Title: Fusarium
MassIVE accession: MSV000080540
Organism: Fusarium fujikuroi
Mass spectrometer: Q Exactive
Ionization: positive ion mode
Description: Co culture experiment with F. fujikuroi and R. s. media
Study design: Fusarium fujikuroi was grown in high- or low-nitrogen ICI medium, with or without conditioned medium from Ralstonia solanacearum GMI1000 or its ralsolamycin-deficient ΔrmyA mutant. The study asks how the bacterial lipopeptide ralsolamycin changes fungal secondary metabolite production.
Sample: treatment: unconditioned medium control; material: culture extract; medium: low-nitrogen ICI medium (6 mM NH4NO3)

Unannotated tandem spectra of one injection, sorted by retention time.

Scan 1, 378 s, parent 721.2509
645.2413[9%]
488.1492[8%]
487.1545[16%]
460.1592[33%]
459.1572[100%]
458.1591[32%]
457.1580[4%]
456.1540[9%]
440.1484[9%]
312.0939[10%]
259.1438[5%]
231.0651[5%]
140.0712[11%]
84.0817[32%]

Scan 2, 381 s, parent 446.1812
446.1776[52%]
428.1706[77%]
396.1442[65%]
378.1341[51%]
368.1487[60%]
350.1393[65%]
285.1124[65%]
271.0963[84%]
255.1013[72%]
243.1014[65%]
227.1073[56%]
167.0706[100%]
139.0758[76%]
79.0551[48%]

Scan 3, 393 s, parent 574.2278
574.2247[36%]
421.0923[12%]
379.0821[14%]
365.0645[11%]
339.0862[12%]
319.1528[23%]
245.1156[6%]
231.0655[10%]
229.0824[22%]
211.1112[7%]
191.0344[12%]
152.0428[11%]
151.0392[100%]
113.0575[6%]

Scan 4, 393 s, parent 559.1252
470.2860[6%]
407.0764[17%]
365.0656[20%]
351.0509[6%]
325.0705[9%]
323.0566[5%]
298.1404[5%]
295.0620[5%]
227.1045[4%]
217.0493[4%]
177.0186[11%]
152.0428[7%]
151.0392[100%]
135.0807[4%]

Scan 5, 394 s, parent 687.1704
514.2020[4%]
512.2080[6%]
333.0879[4%]
332.0839[31%]
331.0791[100%]
302.0751[4%]
241.0473[21%]

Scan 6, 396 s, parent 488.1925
488.1879[100%]
486.2822[53%]
380.1501[39%]
364.1544[30%]
350.1375[38%]
336.1599[37%]
334.1445[30%]
318.1492[31%]
308.1277[63%]
266.0629[38%]
173.0967[38%]
165.0907[37%]
135.0809[37%]
131.0860[40%]

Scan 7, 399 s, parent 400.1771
354.1701[83%]
336.1600[100%]
322.1450[60%]
312.1233[69%]
255.1027[63%]
238.0974[64%]
227.1071[57%]
211.1120[83%]
203.1795[52%]
121.0652[79%]
115.0756[81%]
105.0706[77%]
101.0605[77%]
86.0972[61%]

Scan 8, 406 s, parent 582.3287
430.2959[6%]
413.2878[28%]
412.2846[100%]
338.2562[18%]
337.2527[70%]
320.2456[7%]
319.2422[30%]
227.1783[7%]
227.1433[13%]
213.1639[10%]
209.1330[11%]
158.0813[16%]
151.0392[9%]
76.0403[15%]

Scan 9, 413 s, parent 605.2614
470.2866[3%]
303.1340[19%]
285.1233[7%]
261.1240[3%]
245.1002[17%]
244.0969[100%]
232.0970[6%]
226.0864[13%]
202.0865[5%]
202.0505[3%]
200.1073[9%]
198.0919[8%]
190.0502[4%]
114.0554[41%]

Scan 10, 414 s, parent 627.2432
326.1194[8%]
325.1160[42%]
282.1294[17%]
281.1262[100%]
222.0892[5%]
173.0963[3%]
135.0808[3%]

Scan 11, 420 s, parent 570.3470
516.3158[4%]
413.2887[4%]
412.2846[11%]
395.2775[7%]
394.2740[20%]
366.2784[4%]
338.2553[5%]
337.2529[21%]
319.2426[8%]
180.0692[7%]
123.0480[30%]
114.0554[5%]
106.0415[4%]
105.0376[100%]

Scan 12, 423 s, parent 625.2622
510.2116[3%]
414.3003[4%]
318.1293[6%]
309.1426[5%]
308.1397[25%]
281.1479[20%]
280.1446[100%]
217.0498[3%]
173.0961[4%]
171.0767[2%]
135.0805[2%]
134.1184[3%]
117.0551[3%]
86.0608[6%]

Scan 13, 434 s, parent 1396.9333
448.3057[4%]
431.2985[10%]
430.2951[31%]
414.2908[4%]
413.2878[31%]
412.2846[100%]
338.2557[8%]
337.2526[28%]
320.2454[2%]
319.2421[8%]
227.1433[3%]
209.1325[2%]
158.0812[3%]

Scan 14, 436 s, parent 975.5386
848.5208[16%]
847.5181[25%]
510.2203[15%]
492.2223[37%]
475.2631[29%]
475.2111[19%]
474.2598[100%]
474.2080[49%]
456.2479[20%]
430.2948[36%]
413.2876[18%]
412.2847[97%]
337.2530[35%]
319.2426[14%]

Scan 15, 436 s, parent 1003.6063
540.2209[60%]
519.3523[11%]
518.3475[18%]
500.3370[9%]
430.2952[9%]
413.2879[32%]
412.2847[100%]
338.2557[12%]
337.2528[51%]
337.0708[7%]
319.2422[18%]
227.1431[7%]
209.1326[5%]
158.0813[6%]

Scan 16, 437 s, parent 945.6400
446.2900[13%]
444.3113[18%]
430.2957[18%]
428.2791[44%]
427.3042[31%]
426.3004[100%]
413.2887[15%]
412.2847[62%]
410.2690[29%]
339.2903[16%]
337.2527[49%]
335.2374[22%]
319.2421[15%]
90.0559[18%]

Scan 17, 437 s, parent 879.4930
430.2938[11%]
413.2881[31%]
412.2848[100%]
364.1548[15%]
338.2553[16%]
337.2529[64%]
336.1603[18%]
319.2422[21%]
318.1494[24%]
245.1542[13%]
213.1278[20%]
196.0606[15%]
185.1331[33%]
158.0815[12%]

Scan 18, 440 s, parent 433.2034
414.2901[26%]
413.2874[65%]
339.2590[18%]
338.2565[72%]
320.2462[50%]
242.1255[24%]
241.1224[100%]
228.1474[22%]
213.1282[18%]
210.1360[17%]
209.1334[13%]
196.0610[23%]
158.0815[20%]
76.0403[27%]

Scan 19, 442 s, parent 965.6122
488.2992[5%]
464.2831[11%]
431.2994[4%]
430.2952[17%]
413.2883[28%]
412.2850[100%]
338.2567[9%]
337.2531[40%]
320.2477[4%]
319.2425[14%]
227.1429[5%]
209.1334[4%]
158.0813[5%]
76.0404[5%]

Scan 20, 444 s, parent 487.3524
487.3533[100%]
470.2877[6%]
414.2867[1%]
413.2653[5%]
412.2850[2%]
176.1268[6%]
175.1233[60%]
151.0391[1%]
115.0756[1%]
107.0497[3%]

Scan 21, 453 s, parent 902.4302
472.2517[5%]
472.1915[4%]
471.2358[27%]
470.1806[5%]
456.1895[3%]
455.1873[24%]
454.1836[100%]
437.1767[5%]
436.1732[19%]
406.1614[5%]
335.1254[4%]
267.1356[18%]
236.0531[5%]
218.0427[11%]

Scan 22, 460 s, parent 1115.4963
684.3008[5%]
655.2925[19%]
654.2885[64%]
653.2817[47%]
609.2926[5%]
594.2684[6%]
540.2173[6%]
539.2142[18%]
521.2368[12%]
506.2143[7%]
479.2346[29%]
478.2313[100%]
435.2440[6%]
434.2414[22%]

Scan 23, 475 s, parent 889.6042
448.3126[11%]
447.3103[32%]
431.3022[4%]
430.3019[38%]
429.3001[100%]
413.2884[6%]
412.2847[20%]
355.2634[4%]
338.2563[9%]
337.2528[34%]
320.2463[3%]
319.2426[9%]

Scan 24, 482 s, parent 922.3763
493.1786[19%]
492.1843[27%]
491.1808[100%]
456.2066[6%]
455.2020[26%]
454.1834[45%]
453.1724[4%]
452.1684[9%]
437.1712[3%]
436.1732[10%]
236.0528[9%]

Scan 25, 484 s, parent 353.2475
353.2448[100%]
336.2408[21%]
335.2371[77%]
317.2276[42%]
297.1852[42%]
285.1852[31%]
272.1732[23%]
271.1695[99%]
253.1589[83%]
245.1539[52%]
239.0527[22%]
235.1482[55%]
225.1642[21%]
105.0706[24%]

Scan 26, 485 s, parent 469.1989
283.1541[4%]
229.0804[22%]
228.0867[13%]
227.0835[100%]
175.1235[3%]
173.0963[5%]
136.0847[2%]
135.0809[37%]

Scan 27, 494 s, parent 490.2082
488.3395[19%]
455.2050[7%]
335.2369[6%]
230.0841[5%]
229.0805[19%]
213.1276[4%]
211.1125[4%]
195.0487[9%]
194.0453[100%]
185.1328[5%]
159.1170[5%]
135.0807[4%]
132.0661[9%]
124.0399[35%]

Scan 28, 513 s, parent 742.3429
742.3463[30%]
713.3336[30%]
712.3310[67%]
638.2957[39%]
582.2656[57%]
554.2735[52%]
527.2614[26%]
509.2370[28%]
470.1906[59%]
466.2313[52%]
449.2154[64%]
442.1947[58%]
428.1916[25%]
407.1683[100%]

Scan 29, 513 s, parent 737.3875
469.2293[7%]
436.1732[12%]
357.2021[8%]
329.2075[15%]
304.1449[6%]
259.1442[13%]
231.1495[7%]
218.1389[10%]
160.0760[8%]
158.0840[11%]
140.0710[12%]
130.0656[5%]
85.0850[5%]
84.0816[100%]

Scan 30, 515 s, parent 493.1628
361.1387[4%]
359.1409[12%]
255.1384[3%]
229.0804[23%]
228.0867[15%]
227.0834[100%]
213.1280[4%]
174.0999[12%]
173.0963[98%]
161.1074[6%]
136.0844[7%]
135.0809[82%]
117.0550[4%]
107.0499[4%]

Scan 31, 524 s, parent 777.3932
456.1901[3%]
455.1869[27%]
454.1835[100%]
453.1709[10%]
452.1675[14%]
437.1584[4%]
436.1746[5%]
347.2014[3%]
346.1993[16%]
290.0999[12%]
236.0531[10%]

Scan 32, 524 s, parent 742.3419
713.3352[30%]
712.3289[72%]
680.3047[32%]
638.2925[43%]
582.2666[74%]
554.2717[55%]
527.2606[25%]
470.1905[71%]
466.2329[48%]
449.2175[52%]
442.1960[52%]
427.1855[29%]
408.1725[25%]
407.1686[100%]

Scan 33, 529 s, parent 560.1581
277.0707[23%]
231.0653[36%]
203.0706[44%]
190.0536[13%]
175.0755[8%]
166.0581[7%]
165.0548[77%]
149.0467[6%]
148.0429[100%]
146.0272[7%]
130.0504[7%]
118.0325[10%]
102.0379[10%]
76.0226[6%]

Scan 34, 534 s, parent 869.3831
456.1892[4%]
455.1867[22%]
454.1835[68%]
439.1921[19%]
438.1882[83%]
437.1766[58%]
436.1732[100%]
335.1245[4%]
291.1027[5%]
290.1001[31%]
280.1460[4%]
274.1051[12%]
268.1395[3%]
267.1355[11%]

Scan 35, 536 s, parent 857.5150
465.2523[34%]
447.2469[33%]
400.1753[32%]
382.1650[60%]
373.2744[27%]
372.1815[29%]
364.1540[50%]
355.2633[100%]
354.1697[35%]
336.1601[49%]
265.1225[35%]
241.1223[28%]
213.1277[42%]
109.0653[33%]

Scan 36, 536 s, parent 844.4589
438.1873[11%]
437.1764[25%]
436.1730[100%]
433.2837[2%]
267.1359[4%]

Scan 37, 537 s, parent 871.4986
871.4981[10%]
464.2178[16%]
463.2135[56%]
462.2070[24%]
446.2063[18%]
445.2026[79%]
444.1960[20%]
438.1871[13%]
428.1957[28%]
427.1925[100%]
426.1853[29%]
410.1853[27%]
409.1823[97%]
408.1749[12%]

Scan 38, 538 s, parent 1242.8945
426.3210[7%]
391.2832[4%]
374.2769[18%]
373.2737[80%]
356.2664[21%]
355.2631[100%]
337.2527[4%]

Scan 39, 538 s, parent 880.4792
474.1994[3%]
473.1977[26%]
472.1944[100%]
455.1880[3%]
454.1834[11%]
355.2634[2%]
269.1514[3%]
226.0323[6%]

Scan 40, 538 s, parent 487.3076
465.2526[11%]
447.2429[6%]
373.2743[6%]
356.2667[20%]
355.2633[72%]
337.2522[4%]
245.1534[5%]
239.1067[14%]
213.1284[6%]
211.1121[17%]
185.1326[4%]
173.0965[7%]
170.0450[6%]
79.0222[100%]

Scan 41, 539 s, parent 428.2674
374.2770[10%]
373.2737[24%]
357.2699[9%]
356.2664[49%]
355.2632[100%]
338.2560[3%]
337.2526[6%]
319.2421[3%]
245.1534[4%]

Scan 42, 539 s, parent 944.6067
514.2010[8%]
454.1842[21%]
446.2926[8%]
436.1735[12%]
428.2803[13%]
413.2886[25%]
412.2848[100%]
410.2687[8%]
355.2634[18%]
338.2574[14%]
337.2531[59%]
335.2376[12%]
319.2427[20%]
227.1437[8%]

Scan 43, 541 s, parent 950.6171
489.2841[4%]
374.2773[4%]
373.2739[14%]
356.2665[25%]
355.2633[100%]
337.2529[5%]

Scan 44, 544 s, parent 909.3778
497.1976[10%]
496.1937[37%]
479.1857[3%]
478.1844[11%]
438.1841[4%]
437.1770[27%]
436.1733[100%]
418.1592[3%]
356.2670[3%]
355.2633[4%]
335.1265[4%]
267.1358[10%]
213.1274[4%]
208.0587[3%]

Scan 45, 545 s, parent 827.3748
436.1723[24%]
396.1812[24%]
378.1707[28%]
364.1544[37%]
346.1437[16%]
336.1600[51%]
318.1492[53%]
293.1540[37%]
288.1384[25%]
239.1067[34%]
214.1311[19%]
213.1277[100%]
185.1331[18%]
170.0450[36%]

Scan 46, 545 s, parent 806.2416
438.1852[3%]
437.1763[23%]
436.1731[100%]
394.0607[10%]
393.0580[57%]
378.1708[4%]
355.2631[3%]
346.1433[3%]
319.1534[5%]
318.1494[11%]
305.1176[3%]
288.1388[3%]
213.1274[5%]
170.0449[5%]

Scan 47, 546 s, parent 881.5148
472.3033[33%]
414.2997[27%]
364.1543[25%]
336.1599[43%]
334.1436[41%]
318.1489[31%]
316.1329[24%]
306.1492[46%]
265.1223[69%]
263.1072[36%]
241.1222[54%]
237.1274[39%]
213.1275[100%]
185.1329[55%]

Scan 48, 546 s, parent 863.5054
455.1862[13%]
454.1833[45%]
414.3000[18%]
396.1801[19%]
378.1699[16%]
364.1540[21%]
336.1596[28%]
318.1489[21%]
293.1531[15%]
241.1221[20%]
239.1066[15%]
214.1311[16%]
213.1275[100%]
185.1329[28%]

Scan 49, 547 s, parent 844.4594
438.1818[4%]
437.1761[28%]
436.1729[100%]
396.1815[4%]
378.1701[4%]
364.1547[6%]
336.1594[10%]
318.1489[9%]
293.1529[5%]
241.1220[3%]
239.1065[5%]
213.1275[25%]
185.1327[7%]
170.0449[3%]

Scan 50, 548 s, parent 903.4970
473.3070[17%]
472.3034[52%]
456.1889[3%]
455.1869[30%]
454.1834[100%]
436.1726[3%]
416.3067[13%]
415.3034[16%]
414.3008[13%]
340.2720[4%]
339.2689[3%]
335.1248[4%]
290.0999[20%]
213.1277[3%]

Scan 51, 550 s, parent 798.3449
456.1886[3%]
455.1871[27%]
454.1836[100%]
436.1738[3%]
369.1546[4%]
368.1538[20%]
367.1517[77%]
335.1256[2%]
325.1410[3%]
290.1000[12%]
269.1510[3%]
267.1355[3%]
180.0269[4%]
164.0318[2%]

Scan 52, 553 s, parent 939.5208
413.2877[26%]
412.2846[100%]
338.2560[15%]
337.2527[61%]
336.1598[10%]
319.2422[22%]
318.1492[6%]
265.1224[8%]
241.1224[10%]
227.1432[11%]
213.1278[14%]
209.1330[11%]
185.1328[7%]
76.0404[7%]

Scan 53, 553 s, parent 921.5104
413.2879[28%]
412.2846[100%]
338.2564[16%]
337.2527[60%]
336.1599[7%]
320.2459[6%]
319.2423[27%]
318.1493[7%]
227.1432[12%]
213.1277[20%]
209.1326[10%]
185.1327[15%]
158.0813[7%]
76.0403[10%]

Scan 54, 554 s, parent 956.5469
526.2416[6%]
472.3060[5%]
454.1837[4%]
436.1733[6%]
430.2950[6%]
413.2879[24%]
412.2846[100%]
338.2561[7%]
337.2527[37%]
319.2423[11%]
227.1433[4%]
209.1328[3%]
158.0815[3%]
76.0403[3%]

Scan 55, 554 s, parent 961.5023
532.3152[4%]
531.3125[32%]
530.3091[100%]
471.2912[11%]
470.2877[37%]
454.1834[7%]
413.2884[3%]
412.2851[5%]
337.2540[2%]

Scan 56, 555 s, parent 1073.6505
507.2266[10%]
506.2250[45%]
505.2240[91%]
504.2243[26%]
502.2179[11%]
415.3034[28%]
414.3003[100%]
413.2882[12%]
412.2847[42%]
339.2685[21%]
337.2526[21%]
321.2585[9%]
158.0814[7%]
76.0404[7%]

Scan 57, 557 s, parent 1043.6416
454.1832[3%]
438.1888[8%]
414.2949[3%]
413.2885[29%]
412.2851[100%]
338.2572[11%]
337.2531[55%]
320.2446[5%]
319.2421[18%]
227.1431[9%]
213.1647[6%]
209.1334[6%]
84.0815[14%]
76.0404[3%]

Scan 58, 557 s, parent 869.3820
454.1837[6%]
440.1926[2%]
439.1922[24%]
438.1889[100%]
437.1766[2%]
436.1733[3%]
274.1050[10%]

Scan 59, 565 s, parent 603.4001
533.3456[10%]
533.1570[2%]
532.3424[24%]
413.2874[2%]
412.2853[7%]
338.2562[5%]
337.2528[19%]
319.2423[4%]
229.0805[6%]
213.1277[2%]
186.2224[2%]
173.0959[2%]
122.0686[9%]
121.0653[100%]

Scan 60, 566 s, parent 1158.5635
669.3106[52%]
668.3048[100%]
639.2974[40%]
638.2945[98%]
594.2817[62%]
550.2980[58%]
536.2241[30%]
508.2289[30%]
507.2224[36%]
461.2158[47%]
435.2403[36%]
407.1679[29%]
364.2115[44%]
313.1313[45%]

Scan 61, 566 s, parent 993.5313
669.3078[47%]
668.3063[100%]
639.2985[40%]
638.2956[96%]
595.2814[31%]
594.2819[68%]
550.3002[64%]
508.2285[37%]
507.2227[42%]
461.2165[52%]
435.2397[40%]
407.1693[34%]
364.2121[50%]
313.1313[59%]

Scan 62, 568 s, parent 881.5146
415.3039[26%]
414.3004[100%]
340.2721[7%]
339.2685[26%]
336.1602[5%]
321.2579[11%]
265.1223[6%]
241.1219[6%]
215.1798[6%]
213.1278[9%]
179.1071[7%]
158.0814[4%]
135.1174[5%]
76.0403[7%]

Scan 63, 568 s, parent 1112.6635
587.3095[8%]
489.2254[7%]
486.2473[14%]
395.1928[9%]
388.1873[9%]
283.1653[15%]
259.1443[25%]
255.1703[10%]
231.1492[10%]
160.0758[9%]
158.0840[10%]
144.1022[7%]
140.0710[12%]
84.0816[100%]

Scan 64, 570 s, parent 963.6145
515.1336[3%]
414.3009[4%]
319.3040[18%]
318.3006[100%]
301.2935[8%]
300.2899[41%]
283.2830[5%]
282.2793[31%]
270.2791[3%]
259.1447[2%]
84.0816[11%]

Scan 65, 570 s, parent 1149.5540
669.2175[20%]
668.2162[48%]
640.2211[9%]
540.1613[20%]
539.1588[72%]
512.1674[25%]
511.1644[100%]
482.1387[23%]
456.1577[12%]
392.0899[11%]
327.1007[15%]
309.0899[34%]
270.0540[11%]
84.0816[20%]

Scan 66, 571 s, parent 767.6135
319.3040[20%]
318.3006[100%]
301.2930[5%]
300.2900[24%]
283.2830[3%]
282.2794[14%]
60.0455[36%]

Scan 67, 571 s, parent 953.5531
506.2416[34%]
505.2437[23%]
504.2404[88%]
503.2392[8%]
488.2299[7%]
487.2331[28%]
486.2296[100%]
485.2231[20%]
484.2368[3%]
469.2234[10%]
468.2194[38%]
467.2117[9%]
414.3005[11%]
339.2695[4%]

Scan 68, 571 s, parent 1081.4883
669.3074[33%]
668.3052[90%]
639.2974[34%]
638.2949[100%]
594.2816[57%]
550.2987[57%]
536.2244[35%]
508.2298[32%]
507.2222[44%]
461.2156[62%]
435.2395[43%]
407.1687[39%]
364.2119[55%]
313.1312[61%]

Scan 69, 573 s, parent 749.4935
319.3039[21%]
318.3005[100%]
301.2934[7%]
300.2899[40%]
283.2834[5%]
282.2793[28%]
270.2794[2%]
264.2680[2%]
74.0610[2%]
60.0455[76%]

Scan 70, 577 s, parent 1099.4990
669.3077[44%]
668.3058[89%]
638.2949[100%]
594.2816[56%]
550.2979[63%]
536.2252[42%]
508.2296[36%]
507.2215[45%]
461.2162[61%]
454.1815[36%]
435.2407[38%]
407.1685[37%]
364.2120[57%]
313.1313[64%]

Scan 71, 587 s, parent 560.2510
472.2949[13%]
471.2914[56%]
470.2883[100%]
364.1548[9%]
346.1433[10%]
336.1597[10%]
318.1494[15%]
265.1225[9%]
263.1072[10%]
241.1227[7%]
239.1068[19%]
213.1277[19%]
211.1122[16%]
185.1329[22%]

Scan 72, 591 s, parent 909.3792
497.1988[3%]
496.1942[11%]
438.1810[3%]
437.1762[27%]
436.1731[100%]
418.1605[3%]
267.1364[5%]
260.0520[3%]

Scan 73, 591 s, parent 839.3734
438.1815[5%]
437.1767[30%]
436.1730[100%]
427.1912[5%]
426.1889[14%]
425.2843[4%]
368.1531[4%]
367.1509[20%]
338.1449[11%]
337.1410[51%]
336.1281[5%]
335.1256[18%]
267.1353[6%]
112.0373[4%]

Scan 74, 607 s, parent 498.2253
359.1410[5%]
356.2669[5%]
355.2632[13%]
295.1545[3%]
277.1435[6%]
229.0804[24%]
228.0867[13%]
227.0835[100%]
173.0964[10%]
143.0706[3%]
135.0809[14%]

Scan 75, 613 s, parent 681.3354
681.3359[100%]
547.2797[3%]
494.2633[3%]
418.1834[7%]
412.2856[4%]
387.1988[5%]
386.1942[24%]
337.2522[4%]
268.1316[4%]
210.1208[5%]
209.1168[10%]
173.0967[3%]
136.0839[4%]
135.0810[14%]

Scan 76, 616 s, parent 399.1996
366.1700[9%]
338.1752[9%]
326.0384[6%]
320.1654[5%]
300.0581[7%]
299.0460[20%]
298.0430[100%]
297.0396[89%]
253.1222[6%]
241.1226[5%]
213.1278[8%]
206.0816[5%]
170.0451[6%]
149.0598[5%]

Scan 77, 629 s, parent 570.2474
429.2993[4%]
359.1406[5%]
355.2626[4%]
296.0557[3%]
229.0804[25%]
228.0868[14%]
227.0835[100%]
209.1174[10%]
175.1234[13%]
174.1000[3%]
173.0964[25%]
135.0809[16%]
131.0708[6%]
117.0551[3%]

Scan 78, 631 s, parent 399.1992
399.1985[42%]
380.1857[37%]
366.1700[93%]
348.1597[60%]
338.1751[91%]
320.1649[100%]
298.0429[34%]
297.0396[34%]
277.1585[41%]
265.1221[39%]
249.1274[36%]
241.1225[54%]
213.1277[67%]
185.1329[39%]

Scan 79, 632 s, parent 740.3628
711.3566[23%]
710.3526[42%]
638.2944[27%]
580.2860[40%]
552.2937[28%]
509.2367[36%]
468.2095[48%]
466.2310[44%]
449.2162[56%]
440.2151[47%]
426.2412[28%]
408.1718[24%]
407.1689[100%]
347.1941[20%]

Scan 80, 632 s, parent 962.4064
497.1974[26%]
496.1940[100%]
491.1995[5%]
490.2049[6%]
489.3091[4%]
489.2015[25%]
453.2249[7%]
436.1729[3%]
418.1616[2%]
335.1257[3%]
332.1105[15%]

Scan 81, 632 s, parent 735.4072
467.2500[6%]
355.2228[7%]
327.2278[17%]
304.1456[5%]
259.1441[14%]
231.1494[7%]
216.1598[8%]
160.0759[10%]
158.0840[11%]
140.0709[13%]
130.0656[4%]
112.0761[6%]
85.0849[5%]
84.0816[100%]

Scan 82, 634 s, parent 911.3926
497.1978[6%]
496.1937[21%]
440.1948[3%]
439.1921[27%]
438.1887[100%]
436.1731[3%]
418.1624[2%]
332.1097[5%]
274.1049[7%]

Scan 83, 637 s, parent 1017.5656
546.3684[3%]
545.3643[32%]
544.3610[100%]
497.1984[4%]
496.1939[16%]
332.1107[8%]

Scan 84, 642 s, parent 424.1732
424.1727[39%]
378.2657[12%]
377.2625[47%]
376.2592[6%]
355.2634[5%]
337.1410[100%]
311.1624[6%]
293.1518[4%]
265.1222[3%]
260.0892[7%]
203.1798[4%]
189.1643[4%]
112.0375[5%]
105.0705[12%]

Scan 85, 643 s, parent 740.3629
740.3616[22%]
710.3513[42%]
638.2958[32%]
580.2872[43%]
552.2939[28%]
509.2361[32%]
468.2096[41%]
466.2324[38%]
449.2160[50%]
440.2159[43%]
426.2402[29%]
425.2054[21%]
408.1708[28%]
407.1688[100%]

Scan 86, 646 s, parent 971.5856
497.1973[40%]
496.1941[45%]
489.2014[9%]
446.3343[15%]
445.3312[54%]
428.3242[29%]
427.3208[100%]
364.1544[10%]
355.2634[30%]
337.2526[28%]
336.1602[10%]
332.1107[14%]
318.1488[9%]
213.1281[10%]

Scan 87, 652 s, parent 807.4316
493.2564[7%]
457.2383[7%]
438.1882[8%]
398.2400[8%]
326.1843[8%]
325.1801[43%]
284.1567[3%]
283.1541[18%]
281.1742[5%]
209.1175[30%]
191.1073[14%]
173.0963[24%]
136.0841[10%]
135.0809[100%]

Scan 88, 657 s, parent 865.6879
468.3502[3%]
345.3195[26%]
344.3161[100%]
337.2523[4%]
326.3045[6%]
301.2933[13%]
300.2899[60%]
283.2837[5%]
282.2795[30%]
89.0799[2%]
88.0766[52%]

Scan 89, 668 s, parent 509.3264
368.3240[5%]
367.3210[13%]
353.2485[3%]
335.2382[2%]
227.0836[14%]
159.1170[3%]
137.0602[10%]
135.0806[4%]
134.1182[6%]
122.0687[8%]
121.0653[100%]
100.1128[2%]
97.1019[2%]
71.0865[2%]

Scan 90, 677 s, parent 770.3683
376.2598[5%]
359.1399[6%]
341.3062[5%]
229.0804[17%]
228.0867[12%]
227.0835[100%]
210.1212[10%]
209.1176[90%]
191.1079[3%]
173.0964[18%]
136.0842[4%]
135.0809[61%]
95.0864[4%]
81.0707[3%]

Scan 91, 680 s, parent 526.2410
526.2408[15%]
385.2729[5%]
358.2820[27%]
357.2787[100%]
339.2683[9%]
321.2576[4%]
275.2004[4%]
261.1854[3%]
247.1694[4%]
227.0829[3%]
221.1537[5%]
215.1798[4%]
175.1235[4%]
81.0707[3%]
